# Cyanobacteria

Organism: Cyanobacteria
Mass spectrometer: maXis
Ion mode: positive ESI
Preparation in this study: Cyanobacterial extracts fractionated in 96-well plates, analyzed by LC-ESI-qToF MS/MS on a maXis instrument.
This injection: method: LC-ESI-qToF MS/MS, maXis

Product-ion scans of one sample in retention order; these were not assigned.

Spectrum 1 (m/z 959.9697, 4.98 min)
mz <- c(219.110, 313.181, 364.193, 391.181, 426.242, 489.154, 530.314, 623.516, 627.209, 744.762, 748.498, 761.558, 762.410, 765.281, 784.953, 788.594, 823.977, 829.087, 834.639, 840.913, 841.796, 865.763, 875.906, 879.173, 899.156, 904.907, 916.627, 959.968)
intensity <- c(11, 7, 8, 7, 7, 7, 7, 7, 8, 9, 9, 7, 10, 8, 7, 7, 7, 9, 7, 7, 9, 8, 7, 7, 9, 8, 7, 100)

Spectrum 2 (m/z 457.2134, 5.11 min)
mz <- c(138.132, 139.115, 174.963, 184.002, 199.168, 211.097, 221.189, 222.191, 237.147, 239.113, 269.103, 277.218, 287.114, 319.228, 325.179, 331.208, 337.239, 340.178, 356.955, 366.202, 388.250, 398.228, 420.986, 421.262, 428.913, 439.275, 440.288, 457.214)
intensity <- c(9, 13, 9, 9, 9, 9, 30, 9, 16, 9, 11, 10, 9, 9, 10, 10, 10, 14, 9, 9, 10, 47, 9, 11, 10, 12, 9, 100)

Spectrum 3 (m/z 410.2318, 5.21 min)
mz <- c(121.100, 122.048, 207.100, 208.100, 217.084, 219.095, 225.081, 228.131, 229.076, 231.102, 247.085, 256.032, 256.131, 270.149, 274.270, 288.158, 289.165, 291.203, 307.157, 309.204, 310.208, 313.176, 323.130, 325.167, 331.188, 343.181, 370.879, 410.229)
intensity <- c(18, 17, 54, 25, 44, 15, 16, 22, 56, 27, 20, 17, 90, 62, 18, 71, 28, 20, 37, 100, 34, 21, 34, 34, 20, 36, 15, 96)

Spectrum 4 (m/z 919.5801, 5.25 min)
mz <- c(197.050, 211.069, 229.085, 247.084, 263.087, 269.073, 269.106, 271.125, 287.195, 325.162, 329.153, 348.154, 351.180, 383.180, 417.163, 442.042, 445.147, 501.241, 502.248, 613.329, 617.373, 633.354, 634.358, 639.387, 657.975, 695.501, 764.803, 789.991)
intensity <- c(21, 30, 23, 21, 29, 31, 30, 23, 21, 50, 25, 26, 23, 22, 33, 21, 23, 21, 23, 39, 23, 100, 21, 34, 22, 25, 22, 50)

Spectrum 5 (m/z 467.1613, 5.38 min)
mz <- c(121.059, 211.158, 223.195, 226.100, 229.074, 251.854, 257.229, 264.153, 265.089, 283.122, 315.312, 325.215, 325.268, 326.214, 343.173, 351.143, 382.841, 385.234, 386.237, 391.035, 400.212, 406.336, 416.505, 425.182, 449.248, 465.165, 465.254, 467.160)
intensity <- c(5, 5, 5, 5, 5, 6, 5, 5, 5, 8, 6, 26, 5, 14, 8, 5, 5, 100, 28, 5, 5, 5, 5, 5, 5, 11, 7, 27)

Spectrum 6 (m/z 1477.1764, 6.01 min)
mz <- c(201.229, 217.123, 279.177, 297.181, 302.180, 361.175, 419.207, 485.114, 489.096, 497.328, 549.103, 549.931, 550.123, 572.450, 609.130, 610.131, 610.227, 669.149, 670.156, 749.079, 750.086, 751.075, 752.080, 753.084, 1435.031, 1444.729, 1475.176, 1477.180)
intensity <- c(5, 5, 5, 6, 5, 7, 5, 8, 5, 5, 14, 6, 5, 6, 38, 8, 5, 42, 18, 100, 37, 71, 23, 12, 5, 7, 6, 6)

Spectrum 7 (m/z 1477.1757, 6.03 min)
mz <- c(241.161, 389.065, 404.953, 443.118, 485.121, 489.092, 544.730, 549.114, 567.124, 609.132, 610.134, 627.139, 669.152, 670.152, 671.164, 727.723, 749.080, 750.079, 751.077, 752.084, 753.078, 769.082, 790.124, 1091.466, 1231.983, 1404.404, 1475.173, 1477.177)
intensity <- c(3, 3, 3, 4, 6, 3, 4, 6, 4, 18, 5, 4, 47, 15, 6, 3, 85, 44, 100, 22, 12, 4, 4, 3, 4, 3, 7, 9)

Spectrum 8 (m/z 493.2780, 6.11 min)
mz <- c(157.048, 223.186, 260.150, 279.117, 288.925, 295.091, 308.108, 315.181, 323.214, 325.171, 329.124, 332.240, 333.170, 337.204, 345.126, 346.176, 351.132, 352.204, 356.912, 359.218, 368.834, 404.208, 414.270, 414.327, 419.517, 449.324, 491.260, 493.277)
intensity <- c(7, 7, 7, 8, 8, 8, 7, 7, 7, 7, 7, 7, 7, 8, 8, 9, 7, 7, 8, 30, 7, 9, 7, 8, 7, 8, 17, 100)

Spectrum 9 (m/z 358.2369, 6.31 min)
mz <- c(135.059, 163.866, 172.068, 192.086, 203.092, 218.936, 245.118, 247.130, 253.307, 257.109, 264.247, 266.760, 284.292, 285.296, 288.922, 288.956, 298.249, 301.139, 315.104, 315.924, 317.841, 328.207, 330.176, 338.774, 343.258, 355.168, 356.266, 358.235)
intensity <- c(1, 1, 1, 1, 1, 1, 2, 1, 1, 2, 1, 1, 1, 1, 2, 1, 1, 1, 1, 1, 1, 2, 1, 1, 1, 2, 1, 100)

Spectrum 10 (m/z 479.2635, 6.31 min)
mz <- c(76.897, 129.857, 162.067, 181.090, 183.163, 192.086, 203.759, 215.060, 278.064, 287.160, 311.152, 320.879, 326.066, 327.102, 341.213, 357.309, 359.221, 362.820, 374.260, 379.174, 384.814, 421.464, 445.997, 460.173, 461.169, 461.246, 477.332, 479.261)
intensity <- c(6, 8, 7, 9, 6, 7, 8, 6, 6, 7, 9, 7, 7, 11, 13, 6, 6, 6, 7, 7, 7, 8, 7, 8, 7, 13, 11, 100)

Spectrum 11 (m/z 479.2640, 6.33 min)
mz <- c(124.084, 157.143, 167.069, 204.123, 208.807, 291.207, 299.057, 311.669, 328.172, 333.348, 341.210, 343.207, 379.174, 380.182, 391.174, 412.251, 412.757, 429.218, 440.353, 441.202, 442.859, 460.197, 461.256, 462.252, 468.515, 477.291, 477.341, 479.262)
intensity <- c(3, 4, 3, 3, 4, 3, 3, 3, 3, 3, 9, 4, 3, 4, 3, 3, 3, 3, 3, 5, 3, 4, 16, 6, 3, 3, 3, 100)

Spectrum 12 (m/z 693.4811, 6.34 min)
mz <- c(158.963, 182.058, 229.764, 242.114, 264.202, 266.179, 277.132, 285.138, 325.082, 337.138, 347.204, 358.235, 359.237, 360.159, 360.241, 361.225, 371.162, 403.964, 424.887, 459.307, 477.828, 482.288, 490.878, 492.895, 495.288, 509.250, 610.724, 691.415)
intensity <- c(8, 7, 7, 7, 8, 6, 7, 7, 6, 8, 6, 100, 30, 7, 13, 7, 7, 7, 8, 7, 8, 7, 6, 7, 7, 6, 7, 7)

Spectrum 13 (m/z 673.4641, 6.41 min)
mz <- c(114.133, 122.945, 123.113, 135.080, 158.967, 187.071, 190.094, 214.104, 216.112, 241.102, 245.108, 253.113, 257.119, 276.089, 333.203, 341.207, 346.177, 352.894, 358.235, 359.217, 359.291, 362.228, 385.185, 427.208, 473.916, 539.343, 568.959, 623.307)
intensity <- c(7, 7, 7, 8, 10, 15, 8, 8, 7, 11, 8, 8, 23, 8, 7, 12, 7, 7, 7, 100, 7, 7, 8, 7, 7, 10, 7, 9)

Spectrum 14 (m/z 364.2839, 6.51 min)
mz <- c(107.090, 111.028, 144.994, 150.088, 174.132, 184.004, 189.124, 192.136, 193.143, 194.149, 195.038, 207.098, 208.130, 211.066, 222.147, 223.149, 234.143, 253.211, 262.180, 276.227, 281.192, 285.136, 319.228, 319.956, 346.269, 362.171, 362.250, 364.283)
intensity <- c(8, 9, 8, 19, 8, 10, 7, 15, 43, 21, 8, 24, 8, 10, 11, 13, 8, 8, 23, 8, 10, 8, 18, 7, 27, 7, 12, 100)

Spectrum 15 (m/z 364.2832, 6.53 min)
mz <- c(136.076, 137.093, 145.037, 158.962, 163.110, 166.097, 193.143, 207.101, 208.130, 208.158, 210.141, 211.066, 222.145, 229.074, 235.169, 248.169, 257.147, 262.183, 276.010, 289.697, 319.227, 319.278, 339.228, 346.272, 347.276, 348.302, 362.235, 364.280)
intensity <- c(8, 8, 8, 8, 9, 9, 59, 18, 8, 10, 12, 8, 19, 8, 8, 18, 8, 11, 8, 8, 11, 11, 8, 24, 12, 12, 9, 100)

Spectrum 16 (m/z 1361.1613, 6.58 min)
mz <- c(175.111, 253.010, 409.107, 427.111, 491.097, 551.124, 552.132, 569.136, 611.148, 612.149, 613.150, 691.075, 692.075, 693.072, 694.075, 695.073, 1359.144, 1361.159)
intensity <- c(2, 2, 3, 8, 2, 17, 5, 2, 55, 13, 3, 90, 31, 100, 25, 6, 4, 10)

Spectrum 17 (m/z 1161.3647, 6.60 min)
mz <- c(267.075, 280.955, 341.207, 342.205, 404.936, 423.210, 427.121, 441.171, 475.270, 489.252, 491.287, 492.224, 492.845, 493.275, 493.420, 494.279, 495.286, 551.117, 593.063, 611.161, 691.067, 692.089, 693.072, 694.068, 695.132, 801.844, 979.116, 1056.955)
intensity <- c(3, 3, 8, 2, 3, 3, 2, 3, 11, 3, 3, 3, 3, 100, 3, 31, 9, 3, 6, 4, 12, 3, 10, 3, 4, 3, 3, 3)

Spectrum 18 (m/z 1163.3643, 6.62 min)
mz <- c(135.075, 157.043, 243.171, 267.079, 308.346, 338.275, 342.211, 351.213, 447.150, 462.169, 475.261, 476.270, 491.282, 493.278, 494.278, 495.284, 511.145, 591.067, 593.057, 611.158, 612.154, 633.875, 691.064, 692.092, 693.060, 694.081, 701.149, 702.926)
intensity <- c(6, 5, 7, 4, 5, 4, 6, 5, 4, 4, 5, 5, 4, 100, 31, 12, 9, 5, 7, 5, 8, 5, 7, 5, 8, 9, 5, 5)

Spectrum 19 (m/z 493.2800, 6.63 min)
mz <- c(185.016, 220.178, 229.074, 239.116, 269.116, 288.918, 315.229, 319.297, 320.212, 333.919, 336.014, 341.210, 342.120, 355.194, 371.210, 372.217, 379.235, 394.185, 413.703, 449.184, 450.196, 454.138, 475.267, 476.282, 477.232, 491.285, 491.315, 493.277)
intensity <- c(2, 2, 3, 2, 2, 2, 2, 2, 2, 2, 2, 6, 2, 3, 2, 2, 2, 2, 2, 8, 2, 2, 5, 2, 2, 2, 2, 100)

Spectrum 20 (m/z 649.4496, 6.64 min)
mz <- c(149.100, 181.001, 207.100, 208.102, 241.068, 273.140, 303.032, 310.991, 319.234, 319.393, 329.991, 333.205, 334.206, 335.185, 337.235, 338.240, 364.276, 371.218, 380.174, 521.104, 558.309, 571.136, 591.086, 592.054, 611.152, 613.078, 644.075, 649.454)
intensity <- c(9, 8, 54, 13, 9, 9, 8, 7, 8, 9, 8, 23, 9, 9, 100, 22, 9, 8, 8, 9, 9, 8, 8, 8, 8, 9, 8, 51)

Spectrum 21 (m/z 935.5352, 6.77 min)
mz <- c(76.046, 185.045, 232.193, 261.117, 313.104, 329.204, 341.219, 360.216, 379.173, 458.744, 461.247, 462.250, 462.289, 471.458, 476.471, 476.750, 479.262, 480.261, 481.272, 532.888, 535.202, 549.320, 590.032, 608.842, 755.282, 831.404, 873.134, 890.951)
intensity <- c(8, 8, 7, 6, 6, 6, 6, 9, 6, 8, 10, 7, 6, 6, 8, 7, 100, 34, 6, 6, 6, 8, 7, 11, 7, 6, 7, 6)

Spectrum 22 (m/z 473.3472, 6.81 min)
mz <- c(147.126, 188.055, 234.119, 277.039, 303.167, 305.181, 311.266, 316.812, 320.886, 336.901, 341.212, 351.654, 355.967, 359.249, 362.652, 364.885, 375.674, 387.235, 397.184, 426.205, 431.911, 448.034, 450.215, 451.774, 470.283, 470.775, 471.306, 473.345)
intensity <- c(9, 8, 8, 11, 11, 7, 7, 8, 8, 8, 19, 8, 9, 10, 10, 10, 8, 10, 8, 7, 8, 8, 8, 10, 9, 8, 11, 100)

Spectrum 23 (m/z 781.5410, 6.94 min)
mz <- c(88.999, 226.957, 284.987, 302.174, 311.255, 312.255, 341.127, 341.207, 341.810, 342.212, 359.238, 360.881, 367.276, 381.265, 393.186, 456.798, 469.325, 475.261, 476.278, 477.189, 477.270, 493.277, 494.285, 495.286, 496.279, 541.719, 650.745, 710.133)
intensity <- c(5, 5, 5, 6, 36, 10, 9, 14, 5, 5, 7, 5, 5, 5, 11, 5, 5, 10, 9, 5, 8, 100, 9, 7, 6, 5, 6, 5)

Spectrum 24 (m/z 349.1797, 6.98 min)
mz <- c(120.084, 124.077, 127.109, 135.117, 191.031, 196.165, 207.108, 219.139, 252.920, 257.106, 262.899, 270.312, 271.318, 278.904, 288.012, 291.182, 302.222, 302.895, 305.174, 305.925, 307.941, 331.276, 333.285, 344.964, 346.192, 346.974, 347.265, 349.178)
intensity <- c(7, 6, 8, 7, 9, 6, 7, 9, 7, 6, 7, 6, 6, 7, 8, 6, 13, 9, 7, 7, 7, 6, 9, 6, 7, 8, 13, 100)

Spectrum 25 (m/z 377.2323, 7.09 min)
mz <- c(164.159, 183.055, 216.953, 221.189, 233.195, 267.193, 267.225, 268.241, 279.155, 291.862, 296.200, 301.147, 301.202, 311.260, 317.210, 332.041, 335.204, 336.981, 369.159, 375.201, 375.232, 377.232)
intensity <- c(7, 5, 5, 13, 6, 7, 6, 6, 5, 5, 7, 6, 6, 6, 6, 5, 6, 5, 7, 10, 8, 100)

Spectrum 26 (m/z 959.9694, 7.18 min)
mz <- c(177.025, 226.960, 253.757, 288.918, 317.211, 341.218, 342.223, 350.901, 424.899, 474.757, 475.273, 476.266, 489.410, 490.172, 493.277, 494.277, 495.294, 525.759, 533.289, 570.651, 619.185, 873.111, 877.221, 887.675, 895.818, 899.384, 915.826, 959.967)
intensity <- c(6, 7, 7, 10, 8, 6, 8, 6, 7, 6, 19, 7, 9, 7, 100, 14, 9, 6, 6, 6, 7, 7, 8, 8, 7, 6, 7, 13)

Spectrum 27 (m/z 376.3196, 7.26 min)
mz <- c(115.960, 135.062, 138.090, 159.091, 169.113, 170.178, 176.168, 179.059, 199.061, 221.192, 232.020, 257.755, 267.216, 274.969, 280.156, 294.903, 298.937, 311.057, 333.974, 334.927, 335.930, 346.985, 374.221, 376.320)
intensity <- c(9, 12, 10, 8, 10, 8, 11, 10, 10, 8, 8, 7, 8, 8, 9, 8, 8, 9, 9, 9, 8, 8, 6, 100)

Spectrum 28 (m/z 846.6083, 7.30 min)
mz <- c(184.007, 201.128, 221.196, 240.917, 288.909, 341.206, 342.197, 376.241, 376.318, 376.898, 377.236, 377.322, 378.328, 379.821, 399.198, 405.129, 456.725, 457.461, 475.267, 476.265, 482.823, 493.279, 493.363, 495.563, 497.324, 566.342, 630.968, 835.041)
intensity <- c(6, 6, 6, 5, 8, 8, 6, 5, 100, 7, 6, 39, 11, 5, 5, 5, 6, 6, 30, 9, 5, 58, 5, 5, 5, 5, 5, 5)

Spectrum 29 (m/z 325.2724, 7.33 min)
mz <- c(135.057, 153.066, 170.038, 210.155, 213.882, 215.121, 232.921, 240.858, 243.100, 247.082, 249.152, 251.943, 254.099, 263.907, 280.049, 281.907, 282.777, 282.912, 286.315, 287.300, 298.937, 301.973, 305.250, 309.136, 318.157, 323.157, 323.249, 325.271)
intensity <- c(3, 3, 2, 2, 2, 2, 3, 2, 2, 2, 2, 2, 2, 3, 2, 2, 2, 3, 3, 2, 2, 2, 2, 2, 3, 2, 3, 100)

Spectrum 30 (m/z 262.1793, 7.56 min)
mz <- c(123.124, 124.004, 130.086, 180.982, 181.097, 181.942, 184.093, 185.083, 194.935, 231.935, 238.157, 238.944, 248.056, 259.993, 262.178)
intensity <- c(6, 6, 6, 6, 7, 7, 7, 7, 5, 9, 6, 6, 6, 6, 100)

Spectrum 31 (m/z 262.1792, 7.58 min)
mz <- c(47.064, 86.119, 90.976, 176.062, 179.979, 180.947, 182.999, 190.984, 192.975, 195.141, 197.973, 204.954, 218.942, 219.101, 221.085, 221.115, 223.156, 223.948, 233.182, 234.924, 236.146, 241.937, 245.137, 251.097, 257.055, 260.160, 260.285, 262.179)
intensity <- c(3, 5, 4, 3, 4, 4, 3, 4, 3, 4, 4, 4, 3, 4, 4, 4, 3, 5, 4, 4, 4, 7, 4, 4, 3, 3, 3, 100)

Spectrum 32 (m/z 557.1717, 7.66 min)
mz <- c(112.143, 137.062, 148.127, 197.114, 208.071, 220.934, 221.173, 223.067, 226.956, 243.171, 257.111, 261.175, 288.920, 318.228, 321.784, 349.075, 375.214, 399.284, 412.905, 455.211, 457.077, 459.229, 519.274, 535.008, 536.540, 539.159, 555.339, 557.171)
intensity <- c(8, 11, 9, 8, 10, 10, 9, 8, 11, 8, 8, 9, 14, 10, 8, 10, 9, 9, 10, 9, 10, 9, 8, 9, 11, 15, 18, 100)

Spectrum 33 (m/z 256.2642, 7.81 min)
mz <- c(112.122, 116.104, 119.084, 127.071, 133.104, 147.123, 153.127, 157.108, 161.136, 165.122, 175.822, 186.125, 186.826, 189.167, 199.165, 200.206, 201.958, 209.161, 216.042, 231.050, 235.272, 238.258, 239.067, 239.165, 241.164, 250.927, 254.257, 256.264)
intensity <- c(2, 2, 2, 2, 2, 2, 2, 2, 2, 2, 2, 2, 2, 3, 2, 1, 2, 2, 2, 2, 2, 2, 2, 2, 2, 2, 2, 100)

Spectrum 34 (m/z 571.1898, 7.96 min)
mz <- c(123.042, 137.060, 158.967, 186.217, 201.032, 202.097, 212.049, 221.186, 224.914, 230.041, 258.128, 273.226, 276.972, 317.208, 339.188, 458.377, 468.213, 473.245, 474.259, 481.249, 482.845, 489.471, 490.308, 491.260, 491.834, 534.203, 556.189, 571.185)
intensity <- c(6, 6, 7, 7, 6, 7, 6, 16, 6, 6, 6, 6, 9, 7, 7, 6, 6, 8, 13, 7, 6, 6, 6, 8, 8, 6, 6, 100)

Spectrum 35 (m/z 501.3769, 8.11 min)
mz <- c(109.982, 226.951, 263.118, 268.163, 277.228, 324.819, 326.810, 343.176, 355.873, 362.919, 364.945, 367.695, 368.914, 379.308, 379.906, 435.168, 435.207, 439.513, 455.840, 468.721, 471.250, 479.112, 483.119, 487.829, 497.984, 499.184, 499.816, 501.377)
intensity <- c(5, 11, 6, 7, 6, 5, 6, 5, 6, 8, 7, 6, 5, 5, 5, 5, 5, 6, 5, 5, 6, 5, 5, 5, 6, 5, 6, 100)

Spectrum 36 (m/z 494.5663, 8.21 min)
mz <- c(135.056, 137.006, 193.052, 215.013, 221.124, 226.894, 226.953, 246.069, 274.184, 288.922, 292.912, 293.138, 310.236, 317.074, 356.188, 356.914, 360.907, 362.925, 380.053, 424.882, 425.181, 430.294, 454.850, 455.313, 479.456, 492.346, 492.805, 494.563)
intensity <- c(6, 5, 5, 5, 7, 7, 12, 5, 5, 18, 6, 7, 4, 8, 5, 9, 5, 5, 6, 9, 5, 4, 5, 6, 6, 5, 7, 100)

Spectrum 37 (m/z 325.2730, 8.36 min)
mz <- c(103.070, 125.097, 195.845, 199.137, 210.949, 212.174, 214.924, 221.183, 223.138, 226.037, 241.108, 260.169, 265.257, 267.196, 270.996, 280.935, 281.897, 285.138, 287.313, 296.858, 300.925, 304.927, 307.022, 308.940, 309.318, 317.216, 323.676, 325.273)
intensity <- c(4, 4, 5, 5, 5, 6, 6, 6, 4, 4, 5, 5, 5, 4, 6, 5, 5, 5, 5, 4, 6, 6, 5, 5, 4, 7, 6, 100)

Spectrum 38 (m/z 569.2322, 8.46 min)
mz <- c(87.112, 119.883, 184.061, 185.132, 226.952, 277.181, 287.147, 294.941, 350.884, 362.926, 364.899, 364.956, 372.981, 392.311, 426.841, 430.917, 435.113, 435.169, 441.305, 468.535, 476.827, 477.353, 480.868, 538.350, 546.844, 552.537, 564.854, 569.228)
intensity <- c(6, 10, 6, 7, 11, 7, 8, 6, 6, 10, 6, 7, 8, 6, 6, 13, 5, 7, 6, 6, 6, 5, 6, 6, 6, 6, 6, 100)

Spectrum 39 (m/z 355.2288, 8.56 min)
mz <- c(100.077, 112.913, 135.114, 139.020, 189.162, 220.939, 222.915, 223.061, 254.111, 269.112, 277.894, 286.743, 288.920, 291.253, 296.287, 312.941, 313.296, 314.292, 315.284, 315.867, 316.826, 325.031, 329.019, 331.301, 332.012, 349.314, 353.300, 355.227)
intensity <- c(4, 4, 4, 4, 5, 14, 4, 4, 4, 4, 5, 5, 10, 4, 5, 4, 8, 4, 4, 4, 5, 5, 4, 6, 4, 5, 6, 100)

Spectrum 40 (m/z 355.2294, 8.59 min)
mz <- c(99.080, 114.088, 118.068, 121.072, 141.166, 147.085, 200.927, 210.196, 214.200, 220.932, 288.921, 289.151, 302.675, 313.275, 313.889, 314.284, 316.302, 319.322, 320.682, 322.320, 331.306, 332.930, 335.289, 335.320, 335.801, 353.260, 353.285, 355.227)
intensity <- c(5, 9, 6, 6, 6, 5, 5, 5, 6, 5, 20, 6, 5, 6, 5, 5, 5, 6, 6, 6, 10, 8, 8, 5, 6, 15, 6, 100)

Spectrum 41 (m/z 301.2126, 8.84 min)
mz <- c(117.090, 131.107, 141.048, 145.102, 154.881, 172.144, 201.057, 221.216, 228.005, 237.227, 240.238, 241.248, 257.249, 258.252, 262.825, 269.122, 276.260, 276.890, 299.031, 299.157, 299.202, 301.212)
intensity <- c(4, 5, 5, 4, 4, 4, 4, 4, 4, 4, 7, 5, 9, 18, 4, 5, 7, 5, 5, 5, 4, 100)

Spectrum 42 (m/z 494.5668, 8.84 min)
mz <- c(127.149, 193.880, 199.137, 226.949, 242.287, 258.186, 270.322, 300.891, 333.221, 391.319, 413.132, 450.269, 451.334, 466.376, 486.841, 490.348, 493.036, 494.567)
intensity <- c(7, 8, 11, 9, 7, 12, 8, 7, 10, 10, 9, 7, 7, 7, 8, 7, 8, 100)

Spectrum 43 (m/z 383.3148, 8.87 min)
mz <- c(147.065, 150.135, 155.071, 173.056, 173.083, 207.096, 210.083, 214.034, 253.056, 273.120, 281.159, 295.195, 296.201, 297.198, 301.202, 308.154, 313.204, 314.207, 331.224, 338.924, 341.201, 344.258, 355.205, 360.257, 361.261, 363.320, 381.323, 383.313)
intensity <- c(7, 8, 10, 7, 11, 7, 7, 10, 7, 7, 7, 42, 21, 8, 7, 7, 44, 8, 35, 8, 8, 9, 10, 7, 9, 7, 9, 100)

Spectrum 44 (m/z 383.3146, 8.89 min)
mz <- c(109.072, 193.160, 194.055, 234.095, 235.751, 262.015, 273.064, 274.721, 295.193, 296.198, 299.191, 313.022, 313.209, 314.209, 314.266, 317.202, 319.144, 325.217, 331.217, 335.229, 336.228, 360.248, 361.239, 364.242, 372.397, 381.222, 381.294, 383.309)
intensity <- c(11, 16, 9, 9, 11, 18, 8, 8, 23, 18, 9, 8, 43, 7, 8, 9, 7, 8, 16, 11, 7, 16, 8, 9, 8, 8, 8, 100)

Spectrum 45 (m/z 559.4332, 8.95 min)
mz <- c(91.052, 220.938, 278.755, 284.993, 299.274, 301.212, 302.211, 317.107, 322.260, 354.148, 368.949, 459.166, 481.297, 559.429)
intensity <- c(11, 7, 7, 8, 10, 70, 18, 9, 9, 10, 8, 8, 7, 100)

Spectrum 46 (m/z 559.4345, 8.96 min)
mz <- c(129.094, 160.134, 220.929, 288.925, 295.047, 301.211, 302.210, 303.213, 313.244, 315.093, 319.219, 358.913, 380.690, 419.011, 421.905, 431.141, 492.117, 495.425, 503.954, 511.143, 525.348, 532.034, 536.501, 540.719, 542.080, 556.823, 557.035, 559.430)
intensity <- c(4, 4, 4, 6, 4, 53, 13, 4, 4, 4, 4, 4, 4, 4, 4, 4, 4, 4, 4, 4, 5, 4, 5, 4, 4, 4, 4, 100)

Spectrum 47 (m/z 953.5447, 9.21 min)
mz <- c(134.994, 149.059, 150.064, 163.113, 175.081, 205.121, 213.094, 217.082, 226.954, 349.149, 388.858, 415.173, 471.238, 563.223, 564.232, 565.237, 570.311, 619.292, 620.293, 675.358, 676.362, 729.288, 730.289, 731.411, 732.420, 785.360, 786.363, 841.415)
intensity <- c(13, 18, 11, 17, 11, 15, 11, 11, 12, 15, 14, 19, 18, 100, 38, 15, 12, 91, 42, 63, 14, 54, 37, 52, 22, 76, 19, 26)

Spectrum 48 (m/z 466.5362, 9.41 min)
mz <- c(86.079, 135.059, 158.963, 172.988, 191.033, 201.020, 219.101, 226.945, 242.281, 282.308, 284.167, 294.073, 299.959, 308.311, 315.220, 327.866, 328.882, 332.941, 352.800, 378.053, 393.826, 397.921, 406.825, 425.994, 459.246, 462.900, 465.035, 466.534)
intensity <- c(4, 3, 2, 2, 4, 2, 2, 3, 5, 3, 3, 4, 3, 3, 3, 3, 2, 3, 2, 4, 3, 2, 3, 2, 3, 3, 3, 100)

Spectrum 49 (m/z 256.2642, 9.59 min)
mz <- c(118.937, 123.079, 139.083, 139.988, 140.995, 157.810, 159.030, 176.107, 179.142, 182.996, 187.989, 191.171, 219.148, 224.203, 226.090, 227.155, 233.900, 234.951, 237.190, 240.265, 254.169, 256.263)
intensity <- c(9, 8, 8, 7, 7, 13, 10, 7, 11, 7, 9, 8, 6, 7, 4, 7, 8, 7, 7, 8, 9, 100)

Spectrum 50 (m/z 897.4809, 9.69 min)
mz <- c(73.080, 145.837, 149.059, 158.959, 163.114, 226.953, 415.171, 419.435, 457.189, 474.952, 563.232, 564.227, 565.240, 619.296, 620.295, 675.356, 676.354, 677.355, 729.294, 730.292, 731.296, 731.416, 785.312, 785.359, 786.352, 787.333, 811.229, 856.091)
intensity <- c(9, 9, 18, 19, 29, 23, 18, 10, 9, 9, 100, 15, 9, 56, 22, 64, 20, 16, 64, 30, 14, 16, 12, 26, 12, 11, 10, 9)

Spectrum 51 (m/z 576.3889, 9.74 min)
mz <- c(106.044, 166.092, 288.924, 308.894, 352.176, 368.868, 369.790, 371.165, 430.913, 439.751, 463.299, 528.819, 536.569, 565.872, 566.388, 573.354, 573.396, 573.450, 574.407, 574.449, 576.385)
intensity <- c(10, 14, 10, 11, 9, 8, 10, 8, 8, 10, 9, 8, 9, 8, 9, 8, 8, 24, 8, 20, 100)
